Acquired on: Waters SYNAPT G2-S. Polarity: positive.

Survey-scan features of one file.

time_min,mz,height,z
13.18,259.152,2.7e2,-
13.18,301.900,2.2e2,-
13.18,241.177,2.1e2,-
13.24,107.967,1.6e3,-
13.24,213.110,1.4e3,-
13.24,144.982,1.1e3,-
13.24,165.113,1.1e3,1
13.24,185.115,9.7e2,-
13.24,487.230,9.2e2,-
13.24,231.122,9.1e2,-
13.24,146.981,9.1e2,-
13.24,125.108,8.2e2,-
13.24,252.876,8.1e2,-
13.24,135.003,7.8e2,-
13.24,136.112,7.0e2,-
13.24,342.868,5.8e2,-
13.24,336.129,5.1e2,-
13.24,187.094,4.8e2,-
13.24,175.955,4.8e2,-
13.24,427.845,4.7e2,-
13.24,344.864,4.2e2,-
13.24,249.147,4.0e2,-
13.24,199.095,3.6e2,-
13.24,359.204,3.2e2,-
13.24,274.171,2.9e2,-
13.24,385.179,2.9e2,-
13.24,350.254,2.6e2,-
13.24,289.126,2.5e2,-
13.30,148.087,1.7e3,-
13.30,189.114,8.0e2,-
13.30,429.318,5.1e2,-
13.30,134.071,3.0e2,-
13.30,283.226,2.8e2,-
13.30,118.066,2.3e2,-
13.38,247.167,1.1e3,-
13.44,132.955,1.6e3,-
13.44,134.954,1.2e3,-
13.44,121.958,1.2e3,-
13.44,105.963,1.2e3,-
13.44,133.064,1.2e3,-
13.44,149.953,9.8e2,-
13.51,109.970,9.6e2,-
13.51,122.964,9.6e2,-
13.51,184.885,4.5e2,-
13.57,111.969,1.2e3,-
13.57,102.013,9.5e2,-
13.57,130.008,4.6e2,-
13.57,154.967,2.8e2,-
13.65,158.003,4.4e2,-
13.65,127.974,3.4e2,-
13.65,213.889,3.2e2,-
13.65,139.963,2.9e2,-
13.65,192.935,2.3e2,-
13.71,191.940,2.3e3,-
13.71,279.864,7.3e2,-
13.71,193.930,6.3e2,-
13.71,181.072,3.9e2,-
13.71,112.979,3.0e2,-
13.71,157.898,2.8e2,-
13.71,127.980,2.2e2,-
13.76,112.956,2.5e3,-
13.76,117.935,2.1e3,-
13.76,131.951,1.2e3,-
13.76,247.892,1.1e3,-
13.76,262.857,9.2e2,-
13.76,138.989,8.6e2,-
13.76,135.992,7.8e2,-
13.76,145.930,5.7e2,-
13.76,138.960,5.6e2,-
13.76,411.755,4.9e2,-
13.76,115.979,4.4e2,-
13.76,246.863,3.9e2,-
13.76,193.947,2.1e2,-
13.76,185.927,2.1e2,-
13.84,159.957,2.8e3,-
13.84,236.939,2.7e3,1
13.84,126.972,2.7e3,-
13.84,167.917,2.3e3,-
13.84,130.967,2.2e3,-
13.84,208.944,2.1e3,-
13.84,114.971,1.8e3,-
13.84,142.966,1.8e3,-
13.84,172.977,1.2e3,-
13.84,181.932,9.8e2,-
13.84,196.913,9.1e2,-
13.84,201.887,8.2e2,-
13.84,193.917,7.9e2,-
13.84,116.951,7.6e2,-
13.84,191.932,6.3e2,-
13.84,217.859,5.6e2,-
13.84,197.909,4.9e2,-
13.84,234.863,4.6e2,-
13.84,218.866,3.7e2,-
13.84,216.934,3.3e2,-
13.84,250.954,3.1e2,-
13.84,290.860,3.0e2,-
13.84,277.891,2.4e2,-
13.90,158.962,2.3e3,-
13.90,286.921,7.6e2,-
13.90,124.956,7.3e2,-
13.90,197.903,6.1e2,-
13.90,392.814,4.5e2,-
13.90,197.916,4.5e2,-
13.90,303.881,2.9e2,-
13.90,152.922,2.3e2,-
13.90,369.831,2.1e2,-
13.90,367.895,1.9e2,-
13.90,243.900,1.9e2,-
13.90,407.820,1.8e2,-
13.98,276.885,6.4e2,-
13.98,188.938,4.3e2,-
13.98,128.972,3.3e2,-
13.98,396.793,3.1e2,-
13.98,313.881,2.5e2,-
13.98,389.814,2.0e2,-
13.98,221.911,1.5e2,-
14.03,322.889,4.8e2,-
14.03,287.920,3.6e2,-
14.03,414.272,3.4e2,-
14.03,218.868,2.9e2,-
14.03,153.065,2.0e2,-
14.03,195.932,1.9e2,-
14.03,339.832,1.8e2,-
14.11,269.910,9.0e2,-
14.11,138.964,4.6e2,-
14.11,303.885,3.3e2,-
14.11,174.129,2.5e2,-
14.11,453.785,2.1e2,-
14.11,263.902,1.7e2,-
14.11,368.829,1.5e2,-
14.11,116.927,1.5e2,-
14.11,328.875,1.4e2,-
14.11,371.866,1.2e2,-
14.17,179.917,7.5e2,-
14.17,247.886,2.7e2,-
14.17,160.096,1.5e2,-
14.22,194.939,3.0e2,-
14.22,251.908,2.6e2,-
14.22,261.918,2.1e2,-
14.30,189.938,1.3e2,-
14.30,256.883,9.5e1,-
14.36,183.921,2.0e2,-
14.36,284.903,1.9e2,-
14.44,197.906,4.5e2,-
14.44,234.945,2.5e2,-
14.44,138.970,1.9e2,-
14.49,392.818,3.3e2,-
14.49,234.921,1.7e2,-
14.49,226.159,1.2e2,-
14.57,144.982,1.8e2,-
14.57,124.977,1.2e2,-
14.63,313.885,2.3e2,-
14.68,184.969,1.5e2,-
